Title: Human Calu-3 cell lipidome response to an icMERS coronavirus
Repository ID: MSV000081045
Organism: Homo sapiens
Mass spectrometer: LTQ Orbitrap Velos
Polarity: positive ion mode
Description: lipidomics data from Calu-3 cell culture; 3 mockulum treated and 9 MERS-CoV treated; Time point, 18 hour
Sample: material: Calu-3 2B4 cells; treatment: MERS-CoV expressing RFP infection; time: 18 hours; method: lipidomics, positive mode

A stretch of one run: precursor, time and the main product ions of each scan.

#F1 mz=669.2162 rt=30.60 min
strong (>30%): 609.6473 651.7692
medium (5-30%): 219.2097 295.2550 311.1282 312.3348 427.3542 474.9612 501.5522 514.8391 540.4180 553.3134 571.7157 584.2266 587.2149 593.3016 606.8605 608.5368 611.5536 612.4970 626.8525 637.7540 639.9846 644.3426 647.3433 648.4763 650.8895 652.6311

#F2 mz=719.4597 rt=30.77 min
strong (>30%): 702.4307
medium (5-30%): 191.0199 192.0409 645.2634 646.3644 701.5976
weak (<5%): 411.1497 533.3056 534.3236 590.3014 664.3812 700.4489

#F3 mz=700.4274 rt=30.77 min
strong (>30%): 482.2595 700.4251
medium (5-30%): 219.1729 264.0939 483.2611
weak (<5%): 117.9620 211.2640 259.1703 309.8235 324.3354 335.3576 370.1664 384.7559 401.0432 552.1620 636.8781

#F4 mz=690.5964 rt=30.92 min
strong (>30%): 672.6188 690.5865
medium (5-30%): 184.0740 491.2138 517.3770 591.6264 605.2151 608.7451 630.3433 632.3624 633.3116 635.5062 647.6553 655.3980 673.5912 681.6213
weak (<5%): 451.2257 520.3424 532.5762 549.5729 578.3335 579.1152 606.5361 631.4003 634.4198 646.3337 659.5595 661.4088

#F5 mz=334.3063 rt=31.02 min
strong (>30%): 299.3130 316.2753 317.3866
medium (5-30%): 151.1199 165.1837 189.1523 192.0173 218.2338 222.2138 245.2584 276.1399 278.3492
weak (<5%): 95.0281 108.9669 123.0708 152.0362 170.1717 183.1290 191.2148 215.1304 219.1768 224.2036 234.1593 246.2676 247.2910 274.8387 288.3603 306.3813

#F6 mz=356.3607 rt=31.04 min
strong (>30%): 267.9579 269.0086 338.2444
medium (5-30%): 103.0912 259.2262 266.9401 284.9216 286.1830 286.9642 296.2964 298.2665 308.2603 310.3553 339.3057
weak (<5%): 157.1839 183.1484 196.0665 202.1001 206.0480 208.9808 243.2279 288.3406 297.1892 300.2566 314.1181 328.0749 339.9990 340.9335

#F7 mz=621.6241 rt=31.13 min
strong (>30%): 310.2958 312.3070
medium (5-30%): 311.3108 603.4780 604.5182
weak (<5%): 275.1991 293.2672 340.0269 561.2521

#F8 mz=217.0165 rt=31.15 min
strong (>30%): 155.0721 157.0271 173.0697 199.1078
medium (5-30%): 95.0750 111.0915 115.0204 157.9074 161.1026 175.0777 175.9929 200.0677
weak (<5%): 134.9828 147.1492 163.0850 189.1879

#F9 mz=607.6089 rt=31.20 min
strong (>30%): 298.3479 310.3206 549.4775 551.4932 589.5292 590.5725 591.5551
medium (5-30%): 217.1109 265.2916 323.2385 365.3567 413.4045 475.4784 477.5056 508.9892 519.8077 522.0900 525.2776 531.5281 533.6730 547.5616 550.7142 552.6830 561.5106 571.2980 572.4859 579.2813 584.9896

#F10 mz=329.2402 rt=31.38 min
strong (>30%): 252.9664 311.2834
medium (5-30%): 136.9772 174.9834 176.9966 183.0975 197.0878 209.1199 237.1967 250.9970 255.1621 268.2798 269.2132 273.1127 283.2227 285.2156 287.2367 293.3097 300.2822 301.2777 310.3487 312.2609
weak (<5%): 171.2151 181.1067 194.9686 270.1599 271.1085 284.1021

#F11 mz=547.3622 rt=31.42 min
strong (>30%): 529.4465
medium (5-30%): 262.9465 407.2282 459.3776 485.4904 487.3932 489.3828 503.4621 505.2739 511.5189 530.4576
weak (<5%): 164.8683 194.9535 255.2333 287.2346 351.4253 353.2336 387.7551 417.2764 429.3091 441.4254 451.1293 473.2725 491.1959 500.5465 502.6837 528.3016 537.9052

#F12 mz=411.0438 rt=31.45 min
strong (>30%): 217.0171 329.2413
weak (<5%): 104.9916

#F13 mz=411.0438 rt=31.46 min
strong (>30%): 216.9326 329.2420
medium (5-30%): 351.2796 392.3741 393.2960
weak (<5%): 350.2896

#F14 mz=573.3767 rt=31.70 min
strong (>30%): 555.4865
medium (5-30%): 207.0123 267.1060 288.9927 379.3553 441.3383 443.4336 445.4042 447.5483 452.4572 457.2216 491.3910 499.3893 513.2854 514.7005 515.3957 516.4375 522.4866 529.4757 537.5090 538.4280 554.5071 556.5439 563.9969 567.3899
weak (<5%): 215.0451 328.3875 473.4628

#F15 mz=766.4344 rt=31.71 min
strong (>30%): 152.0060 219.1734 330.1043 370.1719 548.2699 766.4362
medium (5-30%): 184.0724 201.0876 241.1552 588.3379
weak (<5%): 146.9815 279.2617 342.1023

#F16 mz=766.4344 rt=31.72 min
strong (>30%): 330.1156 548.3295
medium (5-30%): 370.1366 549.3280 588.4571 707.6109 748.8088 749.6837
weak (<5%): 184.0209 241.1459 331.1526 371.3538 482.0524 547.5333 589.5162 625.5718 668.5177 710.5710 730.5825 748.1019

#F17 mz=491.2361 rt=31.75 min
strong (>30%): 431.2492 434.2903 435.2680 473.3947 489.2548
medium (5-30%): 168.9885 184.8575 206.9320 329.3172 378.2678 379.2470 403.2032 429.5112 432.3648 433.3409 445.4027 447.3694 455.4040 472.4633 474.4375
weak (<5%): 164.9205 285.2184 389.2821 444.3718 449.3602 461.3530 487.3248 488.3096

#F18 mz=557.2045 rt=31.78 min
strong (>30%): 540.0572
medium (5-30%): 183.0914 339.9389 357.3107 538.5437
weak (<5%): 497.4318

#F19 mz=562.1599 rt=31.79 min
strong (>30%): 361.2835 562.1615
medium (5-30%): 276.9840 334.2330 362.2878 450.8537
weak (<5%): 99.9825 112.0098 126.1589 164.9208 187.8948 194.1122 212.2206 237.8064 262.9943 272.2522 284.0684 295.1056 299.9908 374.0632 452.1239

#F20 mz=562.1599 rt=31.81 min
strong (>30%): 361.2951 543.4825 544.4476 545.4523
medium (5-30%): 252.9314 255.1294 334.2985 362.3355 421.4286 427.3260 475.3228 480.1128 487.3192 499.4849 501.4997 502.5049 503.5978 504.5110 505.5340 515.4395 516.4221 517.4534 526.4065 527.3394 534.4699
weak (<5%): 194.1752 486.5136 521.4415

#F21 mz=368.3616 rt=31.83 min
strong (>30%): 350.3708
medium (5-30%): 309.2983 310.3838 324.3118 337.3151 340.3485 351.2523
weak (<5%): 111.1003 281.2744 297.2262 307.1772 308.3015 323.3685 326.2893

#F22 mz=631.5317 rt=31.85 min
strong (>30%): 519.4852
medium (5-30%): 323.2817 347.1171 364.3113 476.4622 477.4806 518.5294 520.4835 613.4777
weak (<5%): 334.3357 345.2669 348.2218 502.5734 572.5436 573.5158 575.6078 614.5793

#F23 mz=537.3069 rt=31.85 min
strong (>30%): 537.3082
medium (5-30%): 104.1064 124.9993 181.0254 184.0726 240.0988
weak (<5%): 105.1098 166.0623 185.0766 241.1025 419.8484

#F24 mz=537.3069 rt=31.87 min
strong (>30%): 181.0356 240.1469 477.4823 519.5275 520.2682
medium (5-30%): 124.9469 184.0666 281.0947 282.0887 339.2492 407.4506 415.3396 449.4079 463.4095 478.5867 479.3458 504.1207 518.5704

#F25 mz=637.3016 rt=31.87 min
strong (>30%): 330.2448 525.1773 581.2401
medium (5-30%): 329.2414 331.2477 337.0223 393.0844 637.3028
weak (<5%): 469.1160

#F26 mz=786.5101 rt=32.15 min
strong (>30%): 184.0233 433.4736 768.6578
medium (5-30%): 449.2224 473.5621 477.1714 501.5971 502.3966 503.1985 568.4462 601.6899 670.7526 674.7150 701.5207 710.5849 725.9279 726.6600 727.7540 728.7323 729.6188 730.4838 742.5793 750.3735 751.5502 758.9884 767.7293 769.6838 777.6428

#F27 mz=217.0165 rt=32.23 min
strong (>30%): 155.0679 157.0265 173.0134 199.0404
medium (5-30%): 133.0194 161.1748 175.1064 175.9542 189.1082
weak (<5%): 114.1062 115.0601 121.0328 129.1289 158.0139 200.0834

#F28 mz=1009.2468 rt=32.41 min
strong (>30%): 629.5189 655.3462 702.9424 737.5070 836.5902 847.6102 863.6854 880.4365 924.5042 933.1067 933.8013 939.0173 949.5041 951.7781 965.7454 987.3375 990.9364 991.7650
medium (5-30%): 587.5322 693.6039 725.4500 862.6055 867.9180 896.4982 903.7059 946.2389 958.4922 992.6521

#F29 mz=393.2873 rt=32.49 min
strong (>30%): 113.0543 148.9570 149.9633 151.0028 280.1853 281.1543 375.3711
medium (5-30%): 71.0410 72.0975 114.0269 167.0552 167.9797 169.0047 261.2140 262.2451 263.2254 279.1291 333.3625 335.3688 376.2688
weak (<5%): 109.1410 115.0799 123.0496 165.0384 309.1422 319.3045 337.3353 349.2141

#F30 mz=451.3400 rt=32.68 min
strong (>30%): 433.3418 434.3559
medium (5-30%): 155.1148 245.0578 349.2536 377.2588 378.4314 391.3960 392.3628 393.1673 405.4598 415.3580 443.1650
weak (<5%): 222.9767 249.2323 257.1183 281.2265 329.2852 354.8270 369.2198 371.0851 389.3023 394.1617 395.2090 407.1639 408.0559 409.1827 442.2231
